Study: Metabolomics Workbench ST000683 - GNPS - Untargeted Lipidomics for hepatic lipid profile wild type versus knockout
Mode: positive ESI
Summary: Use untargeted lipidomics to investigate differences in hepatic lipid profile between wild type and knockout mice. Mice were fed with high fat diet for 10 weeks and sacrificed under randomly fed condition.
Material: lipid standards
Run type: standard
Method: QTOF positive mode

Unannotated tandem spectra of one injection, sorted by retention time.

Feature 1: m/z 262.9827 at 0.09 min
DOMINANT: [143.054, 262.982]
MAJOR: [83.000, 101.010, 104.993, 143.019, 203.080, 203.111]
MINOR: [170.085, 179.058, 180.979, 203.035, 204.942, 228.126]
TRACE: [59.065, 102.971, 105.026, 121.089, 139.044, 142.996, 161.002, 161.045, 180.965, 181.013, 203.103, 218.179]

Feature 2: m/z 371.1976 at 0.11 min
DOMINANT: [59.063, 371.200]
MINOR: [129.054, 147.063, 197.101, 259.188, 293.023, 311.035, 311.080, 353.262]
TRACE: [88.114, 89.058, 95.086, 101.057, 111.046, 123.081, 128.952, 153.034, 178.995, 179.092, 183.104, 241.178, 251.011, 251.048, 266.992, 268.262, 292.871, 294.017, 303.153, 311.019, 311.057, 311.099, 326.954, 341.200, 354.245, 354.341]

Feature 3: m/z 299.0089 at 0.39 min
DOMINANT: [135.003, 299.008]
MINOR: [187.000, 217.006, 217.081]
TRACE: [130.938, 217.105]

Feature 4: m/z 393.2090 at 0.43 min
DOMINANT: [393.209]
MINOR: [149.022, 150.024]
TRACE: [114.094, 151.024, 193.087, 197.094, 205.085, 206.088, 219.076, 229.148, 232.945, 251.066, 272.961, 273.089, 279.160, 280.161, 289.080, 311.007, 311.089, 311.133, 311.151, 314.945, 315.191, 332.955, 333.013, 333.113, 333.141, 333.206, 334.169, 352.091, 358.194, 358.219, 375.181, 375.221, 376.258]

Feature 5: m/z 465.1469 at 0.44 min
DOMINANT: [301.140]
MAJOR: [465.145]
MINOR: [104.993, 186.995, 404.982]
TRACE: [301.208, 383.165, 405.126, 447.215]

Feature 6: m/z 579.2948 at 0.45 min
DOMINANT: [301.141]
MAJOR: [579.293]

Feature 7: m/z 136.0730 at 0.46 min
DOMINANT: [136.073]
MINOR: [109.012]
TRACE: [65.039, 119.085]

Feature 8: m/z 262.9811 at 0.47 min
DOMINANT: [262.981]
MAJOR: [104.994]
MINOR: [83.000, 101.010, 132.138, 143.019, 143.053, 180.972, 203.074, 203.112]
TRACE: [57.034, 77.037, 86.097, 101.972, 123.080, 152.054, 162.007, 162.019, 175.141, 182.094, 184.033, 185.090, 203.043, 209.128, 213.029, 221.131, 228.026, 228.122, 228.158, 245.157, 246.179]

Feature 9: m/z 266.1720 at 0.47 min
DOMINANT: [266.173]
MINOR: [143.084, 165.005, 171.088, 231.162, 249.154]
TRACE: [59.051, 59.062, 71.051, 95.093, 101.063, 108.056, 115.071, 117.073, 117.091, 123.085, 129.068, 142.091, 149.024, 150.025, 153.069, 166.077, 173.121, 189.097, 191.075, 206.112, 213.116, 213.133, 224.060, 224.154, 231.098, 231.105, 248.170, 249.090, 249.106, 249.132]

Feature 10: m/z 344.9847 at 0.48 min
DOMINANT: [262.982, 344.985]
MAJOR: [328.080]
MINOR: [104.993, 180.978, 181.012, 225.012, 263.135, 285.165, 292.202, 309.238, 328.147, 329.181, 330.186]
TRACE: [59.065, 98.982, 102.094, 118.127, 123.076, 128.956, 155.026, 155.109, 221.083, 224.982, 267.091, 273.185, 285.101, 327.082, 327.202, 327.230, 327.242, 328.112, 328.173, 328.216]

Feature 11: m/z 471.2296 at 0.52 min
DOMINANT: [471.230]
MAJOR: [59.063]
MINOR: [351.181, 411.160, 411.234]
TRACE: [113.058, 251.097, 301.140, 353.174, 410.935, 411.051, 411.146, 411.179, 411.190, 411.210, 411.255, 427.115]

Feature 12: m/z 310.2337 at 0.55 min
DOMINANT: [250.180, 310.238]
MAJOR: [293.086]
MINOR: [156.995, 292.208, 293.173, 293.191]
TRACE: [88.111, 101.057, 119.082, 149.025, 237.114, 250.026, 251.042, 265.174, 265.183, 274.192, 275.168, 292.195, 293.206]

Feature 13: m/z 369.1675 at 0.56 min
DOMINANT: [369.171]
MAJOR: [59.064, 105.069, 288.203, 334.208, 352.244]
MINOR: [88.114, 137.062, 138.068, 141.070, 142.074, 236.938, 252.184, 301.141, 303.149, 306.217, 308.951, 316.209, 327.069, 333.285, 351.207, 352.211]
TRACE: [77.042, 109.097, 123.078, 139.080, 254.198, 270.192, 294.098, 309.210, 323.217]

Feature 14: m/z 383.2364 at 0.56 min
DOMINANT: [301.143]
MAJOR: [301.220]
MINOR: [59.065, 81.073, 109.105, 171.121, 322.981, 323.133, 323.186, 339.004, 348.199, 365.242, 366.201]
TRACE: [88.111, 111.086, 123.114, 131.084, 135.118, 145.103, 147.085, 147.112, 155.108, 159.110, 173.132, 185.146, 247.237, 256.973, 273.218, 273.236, 277.174, 279.122, 301.098, 323.203, 365.335]

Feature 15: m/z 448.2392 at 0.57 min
DOMINANT: [448.246]
MAJOR: [431.203]
MINOR: [59.063, 105.072, 133.066, 297.135, 389.194, 413.212]
TRACE: [60.068, 60.084, 61.072, 88.113, 99.044, 133.058, 136.084, 217.116, 279.116, 283.109, 307.188, 311.135, 339.109, 387.174, 387.197, 388.166, 389.173, 413.179, 413.300, 431.243]

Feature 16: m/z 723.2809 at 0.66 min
DOMINANT: [409.160]
MAJOR: [337.103, 723.287]
TRACE: [437.193]

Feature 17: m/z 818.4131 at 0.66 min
DOMINANT: [415.212, 432.238]
MAJOR: [387.179]
MINOR: [119.084, 404.210]
TRACE: [135.081, 267.125, 281.134, 387.209, 397.216, 437.206, 756.140]

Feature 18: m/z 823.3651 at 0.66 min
DOMINANT: [437.194]
MAJOR: [409.162, 823.367]

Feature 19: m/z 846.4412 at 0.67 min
DOMINANT: [415.211, 432.234]
MAJOR: [846.439]
MINOR: [119.086, 281.134]

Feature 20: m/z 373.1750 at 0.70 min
DOMINANT: [59.062, 373.176]
MINOR: [271.940]
TRACE: [338.231, 356.111, 356.241, 357.215]

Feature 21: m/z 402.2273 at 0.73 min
DOMINANT: [88.114, 402.222]
MINOR: [281.127, 293.213, 367.246]
TRACE: [88.075, 256.996, 265.121, 295.140, 301.138, 349.272, 367.288, 385.213, 385.262, 385.322, 385.341]

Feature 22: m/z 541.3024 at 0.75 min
DOMINANT: [541.305]
MAJOR: [127.098]
MINOR: [262.982, 301.137, 481.168, 481.205, 481.262, 492.864]
TRACE: [127.126, 133.104, 254.990, 263.175, 332.912, 376.952, 421.155, 437.153, 461.185, 478.935, 488.340, 524.296]

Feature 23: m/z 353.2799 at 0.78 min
DOMINANT: [59.063, 353.278]
MINOR: [74.098, 261.225, 338.138]
TRACE: [75.099, 114.057, 121.107, 130.073, 135.117, 149.132, 162.130, 187.120, 202.912, 232.922, 235.047, 256.967, 270.114, 272.202, 293.173, 293.210, 295.185, 335.213, 335.242, 336.226]

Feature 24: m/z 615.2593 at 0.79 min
DOMINANT: [337.105]
MINOR: [335.129, 336.123, 554.894, 597.109, 615.255]
TRACE: [337.187, 337.234, 493.131, 495.083, 495.123, 501.322, 555.129, 555.163, 555.228, 555.299]

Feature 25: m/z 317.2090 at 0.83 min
DOMINANT: [317.208]
MINOR: [254.196, 256.964, 271.205, 300.203]
TRACE: [98.975, 130.088, 131.091, 137.106, 142.084, 147.123, 149.100, 153.094, 154.936, 156.092, 159.118, 174.131, 197.088, 212.151, 212.895, 230.247, 253.195, 257.118, 282.197, 282.206, 282.247, 299.205, 300.262]

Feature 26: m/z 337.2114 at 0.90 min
DOMINANT: [59.063]
MINOR: [216.952, 279.094]
TRACE: [319.193, 320.230]

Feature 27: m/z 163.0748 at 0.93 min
DOMINANT: [77.040, 105.033, 163.074]
MINOR: [51.029]
TRACE: [50.018, 102.096, 103.094, 134.097]

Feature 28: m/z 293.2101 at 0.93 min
DOMINANT: [237.105, 275.209, 276.095]
MINOR: [102.127, 127.080, 135.116, 157.103, 173.011, 195.103, 215.050, 233.154, 247.216]
TRACE: [83.017, 149.028]

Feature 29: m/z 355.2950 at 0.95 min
DOMINANT: [59.062, 279.163]
MAJOR: [149.022, 211.105, 218.026, 235.039, 235.057, 255.120, 255.144, 295.064, 295.181, 295.218, 297.156, 338.332]
MINOR: [102.126, 109.101, 152.060, 205.088, 212.112, 272.092]

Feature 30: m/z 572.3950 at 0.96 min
DOMINANT: [230.247]
MAJOR: [572.393]
MINOR: [555.422]
TRACE: [383.251]
